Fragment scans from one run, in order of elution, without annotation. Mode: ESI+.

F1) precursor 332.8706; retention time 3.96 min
99.045 5 / 103.099 5 / 110.099 6 / 115.040 8 / 121.099 4 / 123.120 17 / 128.107 4 / 145.049 28 / 146.055 4 / 159.068 16
183.113 4 / 194.074 4 / 202.107 100 / 203.112 7 / 211.026 4 / 215.112 4 / 216.124 28 / 217.126 11 / 228.009 4 / 228.121 5
241.154 4 / 242.152 4 / 245.149 13 / 284.183 4 / 285.181 6 / 324.212 11 / 330.238 4 / 331.198 4

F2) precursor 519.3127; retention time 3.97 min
107.087 2 / 120.088 2 / 123.117 2 / 127.034 3 / 130.053 2 / 158.103 2 / 180.109 2 / 202.105 3 / 207.113 2 / 227.116 2
259.208 2 / 261.133 4 / 305.157 4 / 307.193 2 / 319.094 3 / 319.136 87 / 320.144 10 / 321.140 4 / 371.974 3 / 443.295 2
461.309 3 / 483.290 11 / 484.295 4 / 501.303 52 / 502.304 13 / 503.313 4 / 517.303 2 / 519.315 100

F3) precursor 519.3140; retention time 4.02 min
110.073 4 / 114.059 4 / 120.086 5 / 121.087 4 / 127.034 7 / 130.065 4 / 140.073 3 / 185.102 7 / 192.116 4 / 207.092 4
213.003 3 / 237.123 3 / 261.135 11 / 262.141 3 / 319.135 100 / 320.141 14 / 321.142 6 / 337.211 4 / 349.186 4 / 443.303 3
461.305 8 / 483.294 5 / 484.304 3 / 501.304 41 / 502.317 6 / 503.300 4 / 513.254 3 / 519.315 86

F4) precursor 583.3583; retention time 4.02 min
102.095 8 / 103.041 4 / 123.118 22 / 133.051 3 / 159.068 18 / 168.134 4 / 169.143 6 / 175.084 3 / 176.092 6 / 198.141 5
202.105 16 / 209.126 3 / 213.121 8 / 216.124 100 / 217.128 13 / 218.130 5 / 234.114 4 / 248.088 3 / 262.132 5 / 284.167 3
286.166 6 / 369.242 54 / 389.087 4 / 395.266 5 / 415.163 3 / 558.020 15 / 581.348 6 / 583.358 26

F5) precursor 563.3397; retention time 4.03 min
125.020 2 / 136.080 2 / 175.087 1 / 180.102 2 / 185.101 2 / 200.068 2 / 243.080 2 / 247.046 1 / 255.002 1 / 255.097 2
286.058 2 / 337.208 2 / 345.166 3 / 349.196 2 / 363.109 2 / 363.164 49 / 364.164 6 / 365.171 2 / 469.318 1 / 471.253 4
505.333 2 / 506.342 3 / 527.314 15 / 528.322 6 / 545.326 37 / 546.334 11 / 547.330 3 / 563.339 100

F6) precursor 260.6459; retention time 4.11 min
95.090 7 / 97.070 8 / 107.051 52 / 121.064 9 / 122.070 7 / 126.026 48 / 127.031 11 / 133.066 12 / 145.056 10 / 166.950 6
170.075 49 / 171.094 6 / 171.109 7 / 172.118 6 / 177.129 13 / 181.103 6 / 185.099 100 / 186.105 57 / 187.104 8 / 202.108 23
203.067 9 / 209.117 6 / 228.128 7 / 229.086 32 / 230.091 9 / 235.134 46 / 249.139 6 / 258.089 6

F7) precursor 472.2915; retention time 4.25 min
102.094 7 / 115.042 6 / 123.119 28 / 124.123 3 / 144.064 3 / 145.050 4 / 145.103 3 / 159.066 28 / 176.090 3 / 183.172 3
201.113 7 / 202.115 5 / 203.110 4 / 216.124 100 / 217.129 10 / 218.131 4 / 242.135 7 / 258.170 79 / 259.173 13 / 275.110 16
284.184 10 / 324.220 3 / 331.178 3 / 371.224 3 / 411.848 3 / 417.279 3 / 457.284 6 / 472.291 8

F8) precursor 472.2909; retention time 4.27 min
102.093 9 / 123.119 35 / 128.108 14 / 145.045 10 / 159.068 16 / 163.081 9 / 170.115 10 / 183.135 15 / 183.176 9 / 201.113 11
202.107 49 / 203.109 9 / 216.124 100 / 242.134 16 / 258.171 44 / 259.170 8 / 275.106 46 / 284.181 21 / 319.138 11 / 324.216 33
325.217 14 / 331.188 16 / 332.196 10 / 371.218 54 / 372.220 27 / 415.249 10 / 424.305 16 / 457.275 36

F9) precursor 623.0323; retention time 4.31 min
287.947 4 / 289.944 7 / 290.928 4 / 291.940 4 / 331.955 11 / 333.951 4 / 351.959 9 / 353.956 4 / 373.965 5 / 393.971 25
395.966 4 / 411.982 4 / 413.977 14 / 415.971 16 / 455.987 21 / 457.982 7 / 475.993 24 / 477.990 38 / 478.987 5 / 540.006 99
541.009 13 / 558.016 33 / 559.022 5 / 623.032 100

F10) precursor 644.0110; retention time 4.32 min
117.094 7 / 120.080 7 / 169.073 6 / 242.128 7 / 302.118 11 / 321.223 6 / 326.155 6 / 352.959 9 / 354.931 6 / 362.076 6
393.969 6 / 438.005 6 / 455.989 8 / 473.995 6 / 499.974 6 / 519.034 6 / 538.023 11 / 542.010 6 / 582.011 9 / 583.992 6
595.966 6 / 602.026 100 / 603.019 21 / 612.998 6 / 637.985 6 / 639.969 10 / 641.013 8 / 644.013 70

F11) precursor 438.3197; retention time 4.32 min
102.089 7 / 139.116 6 / 141.963 7 / 157.044 5 / 167.005 5 / 177.094 5 / 181.105 5 / 195.140 8 / 202.106 9 / 233.128 6
243.947 5 / 245.144 6 / 247.063 6 / 273.062 5 / 274.133 5 / 278.090 6 / 281.077 6 / 281.165 6 / 298.202 77 / 302.835 5
319.164 6 / 331.215 6 / 338.233 100 / 339.229 12 / 340.219 8 / 340.241 8 / 365.271 5 / 438.323 36

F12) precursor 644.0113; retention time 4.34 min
123.995 7 / 167.994 7 / 176.125 8 / 297.194 6 / 305.773 7 / 317.223 7 / 329.951 6 / 341.107 6 / 362.932 6 / 387.078 6
415.940 7 / 445.878 8 / 455.999 8 / 478.989 6 / 522.001 7 / 562.024 11 / 564.128 6 / 570.151 7 / 583.011 6 / 601.346 6
601.970 10 / 602.028 79 / 603.017 26 / 619.981 9 / 622.028 6 / 631.003 7 / 639.969 9 / 644.011 100

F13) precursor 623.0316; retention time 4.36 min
125.993 4 / 289.943 5 / 290.928 4 / 331.953 9 / 351.960 6 / 353.958 4 / 373.965 4 / 393.972 20 / 413.978 12 / 415.972 12
455.987 17 / 457.984 5 / 475.995 21 / 477.989 34 / 478.992 4 / 540.006 92 / 541.010 10 / 558.016 30 / 623.033 100

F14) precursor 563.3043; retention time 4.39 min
103.041 4 / 135.082 4 / 165.031 4 / 186.098 4 / 210.122 4 / 230.098 4 / 236.067 4 / 255.119 6 / 284.185 4 / 310.184 4
312.122 4 / 321.151 4 / 363.161 39 / 364.166 8 / 382.073 4 / 393.456 4 / 407.185 20 / 408.182 6 / 409.181 5 / 473.300 4
488.339 4 / 505.263 5 / 505.320 9 / 506.320 9 / 540.006 4 / 545.326 20 / 546.326 10 / 563.306 100

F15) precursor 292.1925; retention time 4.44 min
95.085 6 / 102.093 19 / 103.095 5 / 123.119 49 / 141.153 6 / 143.101 9 / 145.050 19 / 159.065 11 / 171.080 6 / 177.131 5
186.136 5 / 191.112 6 / 200.148 6 / 202.106 100 / 203.111 7 / 205.160 6 / 216.124 24 / 217.162 5 / 225.064 6 / 227.123 6
228.128 21 / 229.143 6 / 245.149 11 / 251.107 5 / 253.136 6 / 271.077 6 / 271.168 6 / 284.182 11

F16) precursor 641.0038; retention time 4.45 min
133.090 5 / 159.097 4 / 175.034 4 / 213.054 5 / 214.131 5 / 218.109 4 / 247.044 5 / 267.061 4 / 269.096 6 / 296.118 5
309.175 5 / 318.003 4 / 353.103 5 / 378.966 5 / 407.199 5 / 477.984 4 / 540.010 8 / 543.011 4 / 548.255 4 / 571.253 4
582.004 8 / 582.033 7 / 602.029 100 / 603.027 19 / 620.332 4 / 638.284 5 / 640.997 18

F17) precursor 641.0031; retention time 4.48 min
145.999 4 / 204.073 4 / 212.100 4 / 220.943 4 / 229.083 5 / 268.987 4 / 269.100 4 / 279.168 4 / 290.001 4 / 296.091 6
304.134 4 / 382.184 5 / 403.034 4 / 415.978 4 / 477.995 4 / 485.199 4 / 499.011 4 / 518.014 4 / 539.995 5 / 540.038 5
545.107 4 / 582.008 8 / 602.025 100 / 603.000 5 / 604.033 7 / 638.298 4 / 641.000 15

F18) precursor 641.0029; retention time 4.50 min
107.085 6 / 124.969 7 / 183.136 6 / 234.946 5 / 279.145 6 / 325.924 5 / 327.184 6 / 351.933 6 / 386.131 5 / 395.955 7
400.934 6 / 432.770 7 / 513.087 6 / 528.248 8 / 540.006 11 / 562.000 5 / 582.009 9 / 602.024 100 / 603.035 10 / 604.022 5
641.011 23

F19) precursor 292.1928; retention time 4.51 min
102.096 10 / 116.045 7 / 123.118 20 / 124.117 6 / 133.104 6 / 139.075 7 / 142.081 5 / 143.033 7 / 143.095 6 / 145.052 27
146.065 5 / 159.065 13 / 159.119 6 / 167.008 6 / 202.108 100 / 203.112 14 / 204.111 8 / 216.125 39 / 217.114 5 / 227.140 14
228.121 8 / 237.106 9 / 245.121 5 / 245.149 15 / 246.162 7 / 254.137 5 / 284.184 6 / 285.195 5

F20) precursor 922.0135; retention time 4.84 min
164.921 5 / 195.117 5 / 198.133 5 / 282.071 5 / 298.207 5 / 299.083 5 / 305.175 25 / 447.115 7 / 515.574 6 / 565.718 5
584.789 6 / 717.062 5 / 790.984 5 / 799.177 7 / 879.962 5 / 922.014 100

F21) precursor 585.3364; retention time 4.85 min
102.094 6 / 115.043 7 / 116.045 5 / 123.118 25 / 145.052 11 / 159.067 11 / 176.092 6 / 183.119 6 / 202.108 48 / 203.116 4
216.123 100 / 217.129 21 / 228.125 8 / 242.150 5 / 245.115 4 / 284.184 7 / 291.199 4 / 324.218 24 / 325.212 7 / 331.184 6
353.207 4 / 365.161 5 / 371.218 53 / 372.215 10 / 393.965 6 / 475.987 4 / 558.017 26 / 585.343 20

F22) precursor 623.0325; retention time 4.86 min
125.994 3 / 269.935 4 / 287.948 5 / 289.942 7 / 290.927 4 / 291.937 5 / 329.960 4 / 331.951 13 / 333.947 4 / 351.960 8
353.955 5 / 373.964 4 / 391.975 4 / 393.969 24 / 395.965 4 / 413.977 17 / 415.972 14 / 455.987 21 / 457.986 6 / 475.994 25
477.989 40 / 478.984 5 / 540.007 100 / 541.010 10 / 558.017 33 / 559.018 4 / 623.032 86

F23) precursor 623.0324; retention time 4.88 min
125.993 3 / 269.937 4 / 287.947 4 / 289.944 6 / 290.928 4 / 291.938 4 / 309.950 3 / 329.957 4 / 331.955 12 / 333.948 5
351.959 10 / 353.955 6 / 373.965 4 / 391.974 3 / 393.971 25 / 395.965 4 / 413.976 14 / 415.972 15 / 455.987 21 / 457.982 6
475.994 22 / 477.989 38 / 478.984 5 / 540.007 100 / 541.007 11 / 558.016 33 / 559.016 4 / 623.031 90

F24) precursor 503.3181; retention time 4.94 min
120.009 2 / 139.006 2 / 165.133 2 / 169.106 2 / 180.063 2 / 181.090 2 / 250.191 2 / 255.006 2 / 261.131 10 / 269.146 2
279.137 2 / 305.162 3 / 319.083 4 / 319.137 100 / 320.143 17 / 331.198 2 / 340.217 2 / 351.181 2 / 359.250 2 / 365.155 2
375.244 2 / 427.315 4 / 445.320 3 / 446.321 3 / 485.306 59 / 486.311 15 / 487.314 7 / 503.318 68

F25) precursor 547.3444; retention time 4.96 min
162.062 1 / 202.104 1 / 207.021 1 / 224.033 2 / 226.145 1 / 259.144 2 / 277.171 1 / 305.098 1 / 305.159 8 / 345.156 2
346.151 1 / 358.017 1 / 363.096 2 / 363.162 61 / 364.165 10 / 365.165 2 / 391.287 1 / 396.174 1 / 471.282 1 / 471.330 4
472.335 2 / 489.340 5 / 490.346 2 / 529.335 56 / 530.340 22 / 531.342 4 / 532.342 2 / 547.344 100

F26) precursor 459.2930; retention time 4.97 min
121.103 5 / 159.080 4 / 166.983 4 / 175.115 3 / 186.077 4 / 186.102 4 / 202.109 4 / 210.160 4 / 217.104 4 / 225.169 4
231.087 3 / 232.889 4 / 251.177 4 / 264.193 3 / 275.111 100 / 276.116 12 / 283.165 3 / 329.136 3 / 335.187 5 / 348.252 4
354.208 5 / 360.219 3 / 387.274 3 / 401.290 4 / 441.280 75 / 442.284 17 / 443.291 4 / 459.290 47

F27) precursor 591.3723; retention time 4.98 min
110.102 1 / 120.084 1 / 126.020 1 / 185.102 1 / 189.120 1 / 247.078 1 / 302.169 1 / 337.913 1 / 349.182 3 / 393.189 1
407.189 25 / 408.144 1 / 408.194 4 / 515.306 1 / 515.354 4 / 516.352 1 / 533.206 1 / 533.322 1 / 533.364 4 / 534.367 2
535.385 1 / 571.878 1 / 573.361 40 / 574.366 13 / 574.489 1 / 575.360 3 / 589.346 1 / 591.372 100

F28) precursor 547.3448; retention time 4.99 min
121.101 6 / 129.102 5 / 151.142 5 / 175.097 8 / 210.854 6 / 212.124 5 / 225.035 6 / 225.162 5 / 241.959 7 / 243.102 6
280.088 6 / 290.147 8 / 311.158 5 / 363.162 100 / 364.167 8 / 365.172 5 / 383.170 8 / 389.144 5 / 396.004 5 / 403.150 7
432.993 5 / 457.900 6 / 489.335 6 / 517.860 6 / 529.334 85 / 530.336 42 / 545.351 8 / 547.345 88

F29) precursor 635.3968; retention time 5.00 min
133.101 1 / 146.094 1 / 177.058 1 / 178.112 1 / 191.101 1 / 216.119 1 / 241.084 1 / 351.179 1 / 381.158 1 / 383.176 1
393.218 1 / 451.216 10 / 452.220 2 / 547.281 1 / 559.389 2 / 560.384 1 / 577.395 4 / 578.383 2 / 599.010 1 / 617.388 23
618.386 6 / 619.393 2 / 633.382 1 / 635.398 100

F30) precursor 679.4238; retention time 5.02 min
103.040 1 / 133.088 1 / 144.100 1 / 177.122 1 / 225.010 1 / 231.983 1 / 249.061 1 / 252.051 1 / 267.179 1 / 275.149 1
292.113 1 / 337.087 1 / 365.168 1 / 372.210 1 / 407.003 1 / 485.294 1 / 495.248 6 / 496.245 1 / 613.368 1 / 621.423 3
622.036 1 / 622.425 1 / 632.417 1 / 661.344 1 / 661.418 21 / 662.423 6 / 663.429 2 / 679.424 100

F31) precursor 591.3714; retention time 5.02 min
102.096 1 / 160.085 1 / 191.085 1 / 205.099 1 / 216.118 1 / 285.145 1 / 286.151 1 / 313.181 1 / 320.959 1 / 349.186 1
365.162 1 / 385.124 1 / 407.188 17 / 408.189 5 / 409.186 1 / 471.272 1 / 473.150 1 / 483.233 1 / 515.361 3 / 533.370 4
534.372 1 / 573.360 36 / 574.287 1 / 574.368 13 / 575.365 2 / 576.384 1 / 589.350 1 / 591.372 100

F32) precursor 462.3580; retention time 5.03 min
102.093 6 / 123.120 4 / 128.109 3 / 162.100 2 / 184.168 5 / 193.086 3 / 203.133 2 / 210.113 24 / 219.175 44 / 220.178 6
231.176 3 / 249.151 3 / 266.174 32 / 267.174 4 / 275.115 5 / 305.212 4 / 306.219 7 / 321.112 3 / 322.233 7 / 337.203 3
362.267 100 / 363.271 25 / 367.194 4 / 406.300 3 / 442.278 3 / 459.283 4 / 460.297 5 / 462.354 76

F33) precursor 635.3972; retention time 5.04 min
133.043 1 / 331.216 1 / 393.203 1 / 394.213 1 / 451.215 11 / 452.214 2 / 453.224 1 / 559.376 2 / 577.403 2 / 578.394 1
579.413 1 / 617.290 1 / 617.388 20 / 618.302 1 / 618.391 9 / 619.396 2 / 622.021 1 / 633.380 1 / 635.398 100

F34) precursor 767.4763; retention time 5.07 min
169.130 5 / 175.090 5 / 209.077 5 / 217.132 5 / 243.065 5 / 281.838 6 / 294.139 5 / 305.134 6 / 365.101 5 / 435.192 6
459.282 5 / 464.116 7 / 465.244 6 / 535.135 5 / 601.205 5 / 607.441 5 / 623.024 7 / 749.457 11 / 767.476 100

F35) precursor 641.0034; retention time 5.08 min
103.040 51 / 129.094 9 / 131.072 9 / 133.086 17 / 155.011 9 / 163.098 13 / 177.111 11 / 186.125 9 / 216.124 16 / 242.120 12
246.129 9 / 333.204 56 / 334.205 10 / 335.213 9 / 349.167 13 / 354.171 10 / 381.172 9 / 416.951 9 / 428.292 10 / 475.270 10
495.245 9 / 517.997 17 / 520.996 12 / 540.022 11 / 549.021 10 / 602.021 100 / 603.024 12 / 641.012 35

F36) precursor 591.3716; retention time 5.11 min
186.110 2 / 203.020 2 / 205.196 2 / 244.961 1 / 251.084 1 / 258.110 1 / 266.011 2 / 267.086 1 / 271.142 2 / 306.132 2
313.204 2 / 331.224 2 / 345.194 2 / 349.182 2 / 350.173 1 / 355.179 2 / 375.191 1 / 381.334 1 / 396.152 3 / 407.191 14
408.186 3 / 499.072 1 / 533.366 5 / 534.381 2 / 573.359 5 / 581.995 1 / 589.357 2 / 591.371 100

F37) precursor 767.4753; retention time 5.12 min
103.040 8 / 116.052 6 / 133.083 6 / 142.942 5 / 169.057 6 / 177.122 5 / 188.969 5 / 192.067 5 / 193.124 6 / 199.110 6
265.168 5 / 333.215 10 / 355.187 7 / 356.186 6 / 366.306 5 / 453.193 30 / 454.192 33 / 454.264 5 / 456.202 10 / 472.020 5
485.146 5 / 535.083 5 / 577.161 5 / 597.291 7 / 602.045 7 / 709.496 5 / 749.472 9 / 767.472 100

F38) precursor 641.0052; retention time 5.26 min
105.068 11 / 116.074 13 / 137.085 10 / 161.017 9 / 202.105 11 / 213.162 11 / 233.072 9 / 272.169 11 / 291.209 12 / 294.230 12
321.155 9 / 323.659 10 / 335.220 9 / 350.221 10 / 357.217 11 / 394.300 9 / 415.133 11 / 429.266 13 / 432.153 10 / 456.840 9
458.939 11 / 468.876 9 / 491.292 10 / 561.942 9 / 602.020 100 / 603.026 23 / 603.146 14 / 622.032 11

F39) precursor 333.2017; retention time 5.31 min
99.047 4 / 102.093 4 / 123.118 4 / 133.105 4 / 142.120 4 / 145.050 7 / 149.069 5 / 163.135 4 / 164.114 5 / 174.092 4
176.143 4 / 177.124 4 / 188.113 4 / 202.110 20 / 203.112 11 / 215.159 5 / 232.023 4 / 244.115 5 / 259.077 4 / 273.141 7
275.117 4 / 284.189 8 / 297.163 4 / 333.202 100

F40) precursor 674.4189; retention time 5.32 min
142.020 4 / 186.070 6 / 201.093 18 / 202.102 4 / 227.069 1 / 245.083 100 / 246.087 20 / 247.085 5 / 347.179 2 / 367.181 1

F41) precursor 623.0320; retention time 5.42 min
269.935 4 / 287.947 4 / 289.943 6 / 331.954 11 / 351.960 8 / 353.955 4 / 373.963 4 / 393.970 18 / 413.977 11 / 415.971 14
455.987 16 / 457.983 6 / 475.992 21 / 477.989 36 / 478.985 4 / 540.005 98 / 541.006 10 / 558.017 30 / 623.032 100

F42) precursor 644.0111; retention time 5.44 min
331.188 100 / 332.191 90 / 333.193 27 / 334.195 3 / 335.217 1 / 351.182 1

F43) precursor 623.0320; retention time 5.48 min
287.949 4 / 289.943 7 / 311.946 5 / 329.956 4 / 331.954 10 / 351.962 8 / 353.955 5 / 373.964 4 / 391.976 4 / 393.971 19
395.966 4 / 413.976 12 / 415.973 13 / 455.988 19 / 457.984 6 / 475.994 20 / 477.989 37 / 478.991 5 / 540.007 91 / 541.008 10
558.017 33 / 559.019 5 / 623.033 100

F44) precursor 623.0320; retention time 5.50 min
125.993 5 / 269.938 4 / 287.950 4 / 289.943 7 / 291.939 4 / 331.953 13 / 333.950 5 / 349.965 4 / 351.961 9 / 353.956 6
373.963 4 / 393.971 24 / 395.965 4 / 413.978 17 / 415.974 14 / 455.988 22 / 457.983 7 / 475.994 22 / 477.989 41 / 478.988 6
540.007 100 / 541.009 12 / 558.018 36 / 559.018 5 / 623.033 100

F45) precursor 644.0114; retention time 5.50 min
95.052 6 / 126.058 5 / 133.101 6 / 194.129 5 / 274.930 5 / 282.263 7 / 286.992 32 / 294.053 6 / 300.288 6 / 305.000 6
318.294 23 / 319.292 6 / 321.207 5 / 323.186 5 / 331.189 38 / 332.190 24 / 333.202 19 / 335.221 100 / 336.222 22 / 353.205 6
365.195 7 / 367.218 5 / 517.993 9 / 579.219 5 / 591.063 5 / 602.017 9 / 602.054 7 / 641.276 7

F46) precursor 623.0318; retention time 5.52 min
269.937 4 / 287.948 4 / 289.943 7 / 290.926 4 / 291.939 4 / 309.951 4 / 311.945 3 / 331.954 11 / 351.960 9 / 353.954 4
393.972 19 / 395.965 5 / 413.977 14 / 415.972 13 / 455.987 20 / 457.982 6 / 475.995 23 / 477.990 37 / 478.990 5 / 540.006 99
541.010 11 / 558.018 32 / 559.019 4 / 623.032 100

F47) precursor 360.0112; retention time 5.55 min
102.095 17 / 116.112 17 / 133.103 22 / 143.093 37 / 147.060 18 / 156.113 20 / 175.109 19 / 185.128 20 / 189.134 19 / 199.151 17
202.109 100 / 208.131 20 / 217.130 21 / 237.159 19 / 239.094 22 / 245.144 21 / 261.074 24 / 281.145 18 / 284.185 26 / 306.199 19
310.211 17 / 313.177 48 / 324.226 25 / 331.182 17 / 333.144 17 / 333.203 22 / 345.201 41 / 358.227 21

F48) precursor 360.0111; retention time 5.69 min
102.080 39 / 102.097 30 / 107.086 41 / 124.123 30 / 145.050 58 / 165.044 32 / 171.020 53 / 185.101 42 / 189.130 32 / 193.108 31
202.109 55 / 220.097 35 / 224.979 36 / 245.115 41 / 279.025 44 / 280.047 29 / 286.209 31 / 301.176 100 / 331.948 32 / 335.165 31
337.211 42 / 341.295 39 / 353.172 68 / 354.170 74

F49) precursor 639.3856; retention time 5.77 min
122.045 3 / 127.030 2 / 140.041 2 / 159.090 3 / 192.075 2 / 215.107 2 / 222.183 3 / 260.171 2 / 293.065 2 / 329.174 3
329.886 2 / 331.187 100 / 332.191 20 / 333.198 21 / 344.181 2 / 353.177 3 / 357.213 2 / 383.170 3 / 383.199 2 / 423.121 3
540.010 2 / 561.159 2 / 564.376 2 / 582.037 3 / 601.954 3 / 602.033 11 / 604.027 2 / 623.290 2

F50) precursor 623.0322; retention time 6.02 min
125.992 4 / 204.974 4 / 269.937 5 / 287.948 4 / 289.943 9 / 290.927 4 / 291.938 4 / 329.959 5 / 331.953 11 / 333.948 4
351.960 9 / 353.955 6 / 393.971 27 / 395.965 4 / 413.976 15 / 415.971 14 / 455.984 21 / 457.982 6 / 475.994 23 / 477.990 41
478.988 5 / 540.006 100 / 541.008 12 / 558.018 36 / 559.020 5 / 623.032 100

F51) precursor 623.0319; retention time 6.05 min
289.942 7 / 290.928 4 / 291.938 4 / 331.954 11 / 351.959 7 / 353.954 4 / 391.976 4 / 393.970 22 / 395.969 4 / 413.977 13
415.970 14 / 455.986 20 / 457.982 6 / 475.993 20 / 477.989 37 / 478.993 4 / 540.005 94 / 541.008 11 / 558.018 29 / 623.032 100

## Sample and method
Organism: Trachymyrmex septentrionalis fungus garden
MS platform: maXis
Sample: extract: dichloromethane:methanol 2:1; method: C18 reversed phase, ESI positive, maXis Q-TOF; material: fungus garden
Title: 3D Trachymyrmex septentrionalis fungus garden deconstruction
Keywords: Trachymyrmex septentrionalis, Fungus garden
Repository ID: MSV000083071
